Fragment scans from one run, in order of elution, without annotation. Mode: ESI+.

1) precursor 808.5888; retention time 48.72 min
790.6027(0.046), 667.6815(0.079), 623.6277(0.145), 186.1229(0.097), 185.0174(0.268), 183.9934(1.000)

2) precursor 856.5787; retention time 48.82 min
777.7109(0.066), 769.5941(0.253), 758.6836(0.117), 743.4753(0.104), 731.7253(0.056), 718.4911(0.157), 715.6853(0.134), 689.6425(0.045), 673.7091(0.096), 649.5721(0.107), 621.5681(0.095), 552.5851(0.093), 526.3640(0.066), 432.9534(0.042), 184.0409(1.000)

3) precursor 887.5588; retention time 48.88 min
869.4985(0.142), 789.5916(0.047), 702.5979(0.136), 627.6443(1.000), 615.6276(0.040)

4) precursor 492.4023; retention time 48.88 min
474.3314(0.206), 286.3016(0.065), 285.2995(0.084), 284.2946(1.000), 282.2793(0.152), 222.0852(0.336), 209.0535(0.460), 181.0586(0.808), 180.0648(0.086), 179.0629(0.072), 165.0280(0.050), 149.0229(0.220), 127.0119(0.763), 126.0189(0.048), 125.0156(0.063), 109.1017(0.046)

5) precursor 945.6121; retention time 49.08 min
945.6217(0.105), 927.8643(0.121), 927.1576(0.086), 858.5226(0.293), 760.5752(1.000), 759.5430(0.111), 652.7476(0.058)

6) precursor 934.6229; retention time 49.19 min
916.8563(0.138), 889.8020(0.086), 878.9061(0.122), 877.6942(0.058), 860.7802(0.067), 836.8978(0.052), 729.8225(0.140), 632.3682(0.069), 629.5248(1.000), 628.5765(0.494), 627.7042(0.362), 550.4257(0.043), 288.2277(0.047), 286.8745(0.041)

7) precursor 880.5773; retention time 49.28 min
862.7605(0.049), 822.6267(0.156), 793.6101(0.129), 782.6061(0.041), 695.6400(0.121), 184.0027(1.000)

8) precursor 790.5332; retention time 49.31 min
772.4581(0.065), 731.5502(0.056), 692.8391(0.114), 653.5958(0.202), 649.6565(1.000), 647.6904(0.045), 610.8029(0.359), 566.7867(0.051), 528.3452(0.058), 525.4415(0.075), 524.3768(0.068), 368.2841(0.056), 341.2484(0.093), 267.2323(0.083), 240.9080(0.068), 184.0659(0.223)

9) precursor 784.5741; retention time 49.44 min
766.4747(0.101), 723.6926(0.059), 697.8137(0.053), 643.5732(0.305), 186.0676(0.103), 185.0459(0.188), 183.9356(1.000)

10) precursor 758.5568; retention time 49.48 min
742.6578(0.135), 740.6182(0.040), 617.5682(0.184), 487.3920(0.123), 419.3717(0.071), 362.3646(0.042), 339.2849(0.051), 288.1200(0.091), 252.0497(0.062), 186.0449(0.141), 185.0568(0.895), 184.0370(1.000)

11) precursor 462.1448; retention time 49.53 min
430.0876(0.173), 360.0277(1.000), 359.0277(0.401), 342.0170(0.609), 341.0162(0.182), 225.0420(0.047), 224.0599(0.042), 202.9593(0.041), 197.0201(0.094), 167.0551(0.086), 150.0432(0.080), 149.0444(0.292), 134.0749(0.041)

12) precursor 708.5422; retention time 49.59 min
185.9583(0.121), 184.9899(0.296), 183.9420(1.000)

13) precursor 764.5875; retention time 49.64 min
623.4969(0.228), 579.5223(0.081), 420.2852(0.053), 401.2677(0.058), 370.2733(0.096), 266.2833(0.167), 184.0728(1.000), 95.0854(0.042)

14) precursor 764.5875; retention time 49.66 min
747.4719(0.132), 746.5935(1.000), 723.5088(0.048), 707.5603(0.092), 690.8970(0.055), 666.5525(0.250), 624.3087(0.052), 623.4095(0.276), 620.4982(0.040), 610.3551(0.064), 579.6515(0.137), 577.7791(0.046), 568.8040(0.060), 470.2510(0.051), 438.4545(0.074), 420.2321(0.110), 401.2446(0.194), 370.3185(0.184), 352.3091(0.048), 341.3086(0.040), 314.2397(0.046), 183.9680(0.268)

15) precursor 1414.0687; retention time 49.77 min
1354.0380(0.048), 890.6610(0.070), 889.6736(0.040), 721.6182(0.156), 720.5963(0.126), 708.5989(0.212), 707.6199(1.000), 706.6920(0.910)

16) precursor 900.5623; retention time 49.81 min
882.7299(0.114), 813.7322(0.117), 803.5721(0.076), 802.7969(0.149), 760.7119(0.040), 715.3734(1.000), 661.6984(0.067), 572.6858(0.102), 528.3015(0.169), 467.4961(0.064), 282.0597(0.048)

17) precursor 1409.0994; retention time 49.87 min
889.5886(1.000), 720.5284(0.058), 706.5636(0.543), 703.6001(0.565)

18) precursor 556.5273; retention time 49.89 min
544.2642(0.163), 537.1754(0.079), 500.3349(1.000), 458.3089(0.063), 430.4472(0.052)

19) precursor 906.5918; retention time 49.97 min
890.4636(0.174), 889.5167(0.447), 888.6344(1.000), 864.8212(0.119), 861.5426(0.339), 854.6543(0.171), 848.5809(0.509), 843.7946(0.133), 813.5865(0.151), 808.3839(0.175), 780.5983(0.182), 746.5767(0.142), 729.2588(0.315), 721.7972(0.526), 716.7617(0.120), 651.6279(0.689), 650.7634(0.185), 629.6832(0.391), 627.6021(0.139), 623.6109(0.162), 429.0253(0.317), 385.3455(0.127), 340.9965(0.249), 331.2265(0.228), 294.2856(0.117), 283.1758(0.134), 278.9671(0.175), 184.0276(0.263)

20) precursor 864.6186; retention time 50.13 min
846.1764(0.634), 723.7712(1.000), 679.5981(0.765), 440.2620(0.253)

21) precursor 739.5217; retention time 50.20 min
711.6436(0.312), 710.6644(0.466), 695.6853(0.173), 694.6846(0.324), 676.6385(0.127), 654.5640(0.130), 650.6846(0.156), 629.3426(0.127), 582.5121(0.144), 577.6041(0.192), 560.5833(0.121), 559.6122(0.223), 558.4774(1.000), 512.3516(0.139), 473.4668(0.207), 455.4341(0.151), 454.3333(0.658), 428.3723(0.202), 426.2801(0.188), 416.2399(0.207), 410.3391(0.174), 371.4286(0.289), 370.3286(0.215), 355.4308(0.135), 354.3875(0.140), 342.2980(0.213), 292.2518(0.182), 270.2532(0.240)

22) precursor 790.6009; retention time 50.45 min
747.3935(0.044), 702.5825(0.048), 692.5659(0.179), 690.8447(0.051), 649.5079(0.061), 644.9697(0.043), 605.5418(0.109), 499.9066(0.047), 426.2975(0.048), 370.2765(0.061), 359.0695(0.045), 352.2630(0.096), 341.3016(0.100), 196.0231(0.054), 185.0761(0.060), 184.0727(1.000)

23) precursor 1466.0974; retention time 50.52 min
1406.1174(0.041), 916.6715(0.071), 915.6785(0.050), 747.6487(0.160), 746.6553(0.143), 734.5963(0.206), 733.6084(1.000), 732.6824(0.933)

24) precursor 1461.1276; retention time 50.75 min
1176.7159(0.058), 915.7300(1.000), 746.3880(0.076), 732.5175(0.773), 730.6359(0.145), 729.7019(0.339)

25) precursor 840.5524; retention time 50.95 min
781.5565(0.192), 742.7126(0.109), 699.7157(0.535), 698.5088(0.051), 657.4926(0.152), 655.6461(1.000), 654.7037(0.169), 653.6555(0.245), 652.6968(0.053), 574.3858(0.044), 237.8861(0.046)

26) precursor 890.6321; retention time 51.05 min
873.6078(0.045), 846.0337(0.140), 834.6123(0.073), 832.4771(0.993), 831.4021(0.114), 820.6960(0.187), 777.6064(0.079), 754.7034(0.130), 735.5134(0.098), 708.5090(1.000), 707.6915(0.470), 706.6022(0.073), 702.5988(0.149), 672.5206(0.043), 627.6806(0.145), 609.6127(0.300), 561.5259(0.160), 533.5970(0.107), 526.4088(0.068), 507.3067(0.041), 284.0500(0.080), 243.2774(0.069)

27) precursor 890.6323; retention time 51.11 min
890.6411(0.210), 872.6049(0.080), 831.5348(0.624), 827.5308(0.193), 792.7214(0.077), 707.6105(1.000), 705.6565(0.041), 292.1080(0.073)

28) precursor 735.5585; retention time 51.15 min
186.0773(0.226), 185.0766(0.306), 184.0729(1.000)

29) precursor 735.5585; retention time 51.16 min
187.0701(0.043), 185.9831(0.280), 184.9863(0.402), 183.9804(1.000)

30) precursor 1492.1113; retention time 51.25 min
1432.1914(0.105), 942.8193(0.070), 941.7417(0.048), 916.7449(0.062), 915.7480(0.056), 773.6547(0.145), 772.6687(0.109), 760.6221(0.104), 759.6095(1.000), 758.6069(0.935), 747.7006(0.115), 746.6288(0.072), 733.6404(0.879), 732.6170(0.919)

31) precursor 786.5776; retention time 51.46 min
187.0807(0.090), 186.0773(0.416), 185.0766(0.381), 184.0729(1.000), 124.9996(0.041)

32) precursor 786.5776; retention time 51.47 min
498.5040(0.054), 188.1559(0.053), 187.1444(0.110), 186.0504(0.357), 185.0222(0.491), 184.1070(1.000)

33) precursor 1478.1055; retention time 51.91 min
772.7742(0.143), 758.6350(1.000), 734.6285(0.054), 720.6268(0.820)

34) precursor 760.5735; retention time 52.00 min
186.0950(0.138), 185.0016(0.258), 184.0205(1.000)

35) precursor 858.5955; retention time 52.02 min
771.6162(0.158), 760.7471(0.109), 673.7725(0.397), 651.4659(0.068), 487.4361(0.043), 207.8160(0.067), 183.9327(1.000)

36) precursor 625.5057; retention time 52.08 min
369.3240(0.095), 368.3221(0.168), 315.2640(0.422), 314.2678(1.000), 313.2950(0.789), 241.1865(0.094), 240.2066(0.160), 239.1649(0.200), 213.1250(0.119), 211.0814(0.113), 202.2030(0.096), 201.0946(0.129), 199.1244(0.120), 197.0878(0.096), 186.1048(0.125), 185.1859(0.123), 183.1115(0.126), 173.0830(0.147), 172.0790(0.109), 171.0814(0.157), 169.0728(0.144), 159.0801(0.115), 157.1782(0.149), 155.0482(0.099), 145.0558(0.148), 143.0354(0.165), 131.0247(0.129), 129.0217(0.102)

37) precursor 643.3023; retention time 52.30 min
626.5165(1.000), 342.1489(0.210), 341.2550(0.083), 340.0779(0.188), 311.3230(0.054), 284.2925(0.117), 269.3333(0.501), 268.2264(0.302), 267.2862(0.283)

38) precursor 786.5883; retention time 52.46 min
743.5341(0.937), 663.5466(0.066), 645.5828(0.510), 186.0878(0.131), 185.1091(0.293), 184.0081(1.000)

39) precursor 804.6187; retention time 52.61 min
786.5270(0.088), 749.6211(0.207), 746.9478(0.148), 745.5304(1.000), 733.4470(0.048), 663.7233(0.142), 619.5718(0.050), 579.7439(0.119), 524.3640(0.061), 476.4435(0.063), 387.0954(0.061), 184.0469(0.298)

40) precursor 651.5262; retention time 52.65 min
368.2851(0.166), 367.3055(0.191), 342.3074(0.167), 341.3203(1.000), 340.3292(0.919), 339.3179(0.734), 267.2606(0.172), 266.2547(0.247), 265.2488(0.268), 239.1850(0.123), 225.1645(0.131), 223.1415(0.122), 213.1731(0.156), 211.1535(0.159), 201.1744(0.172), 199.1431(0.150), 197.1403(0.162), 185.1330(0.161), 183.1307(0.170), 181.1277(0.123), 173.1360(0.168), 171.1378(0.181), 169.1238(0.202), 159.1008(0.150), 157.1246(0.134), 155.0942(0.134), 145.0913(0.135), 143.1303(0.127)

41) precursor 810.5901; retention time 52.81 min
630.6310(0.051), 186.1091(0.111), 185.1410(0.121), 183.9871(1.000)

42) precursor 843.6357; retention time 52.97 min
827.8569(0.120), 826.9379(0.183), 786.4473(0.104), 785.5558(1.000), 757.6320(0.049), 746.7505(0.098), 709.8680(0.050), 701.5220(0.066), 662.5386(0.068), 661.5751(0.211), 660.2072(0.107), 637.8630(0.114), 633.6733(0.120), 524.6086(0.048), 184.0556(0.093)

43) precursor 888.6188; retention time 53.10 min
870.5767(0.384), 845.4871(0.541), 831.6398(0.932), 829.4083(0.331), 816.2977(0.382), 808.6566(0.377), 790.7288(0.148), 775.9021(1.000), 761.5626(0.219), 747.6329(0.402), 703.7615(0.526), 655.6451(0.314), 651.7302(0.152), 628.7329(0.199), 609.3002(0.145), 606.8364(0.564), 604.3999(0.179), 601.6519(0.484), 508.5577(0.191), 283.0989(0.090)

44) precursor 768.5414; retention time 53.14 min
768.5473(0.063), 709.4745(0.109), 627.5235(1.000), 626.5212(0.101), 625.5175(0.081), 588.5704(0.095), 585.4842(0.168), 563.5023(0.068), 341.2951(0.085), 340.2918(0.171), 339.2885(0.105), 264.2680(0.271), 252.2688(0.045), 184.0728(0.688), 146.9813(0.191)

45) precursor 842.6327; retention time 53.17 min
784.4478(0.053), 783.6808(0.279), 701.7386(0.396), 701.0450(0.131), 675.6178(0.045), 657.7239(1.000), 656.7582(0.211), 655.6682(0.127)

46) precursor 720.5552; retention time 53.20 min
579.5808(0.225), 186.0670(0.085), 184.9897(0.199), 183.9847(1.000)

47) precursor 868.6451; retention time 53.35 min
827.2145(0.237), 810.7036(0.494), 809.6729(0.794), 800.4945(0.525), 771.3857(0.612), 770.7688(0.350), 760.5859(0.500), 727.5850(0.290), 685.4764(0.808), 683.7805(0.548), 661.8022(0.690), 649.7100(0.787), 609.7349(0.365), 528.6355(0.626), 527.8179(0.673), 430.3748(1.000), 339.3607(0.657), 291.9994(0.272), 290.8549(0.219), 191.0500(0.660)

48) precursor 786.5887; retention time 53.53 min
768.6455(0.052), 743.5601(0.153), 186.0330(0.083), 185.1292(0.261), 183.9802(1.000)

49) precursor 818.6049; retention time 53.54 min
818.5951(0.045), 759.5873(0.746), 677.7124(0.155), 635.6146(0.119), 607.6311(0.090), 434.3997(0.045), 184.0634(1.000)

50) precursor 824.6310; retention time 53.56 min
198.0876(0.110), 186.0757(0.059), 185.0764(0.125), 184.0729(1.000)

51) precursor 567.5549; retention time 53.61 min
550.3956(0.355), 549.5823(0.828), 512.3544(0.269), 508.5358(0.649), 428.2932(0.294), 371.6551(0.581), 366.4209(0.517), 339.2867(0.952), 285.3092(0.994), 282.1429(1.000), 211.1770(0.597)

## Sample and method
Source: Mus musculus
Instrument: LTQ Orbitrap Velos
Study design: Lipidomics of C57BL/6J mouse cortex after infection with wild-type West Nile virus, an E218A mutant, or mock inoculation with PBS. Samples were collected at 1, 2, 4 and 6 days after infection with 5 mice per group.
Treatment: wild-type West Nile virus
Time: 2 days
Material: brain cortex
Method: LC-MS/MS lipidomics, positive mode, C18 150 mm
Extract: MPLEx chloroform/methanol, lipid phase
Strain: C57BL/6J
Dataset: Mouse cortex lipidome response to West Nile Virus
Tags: omics, lipidomics, WNV
Repository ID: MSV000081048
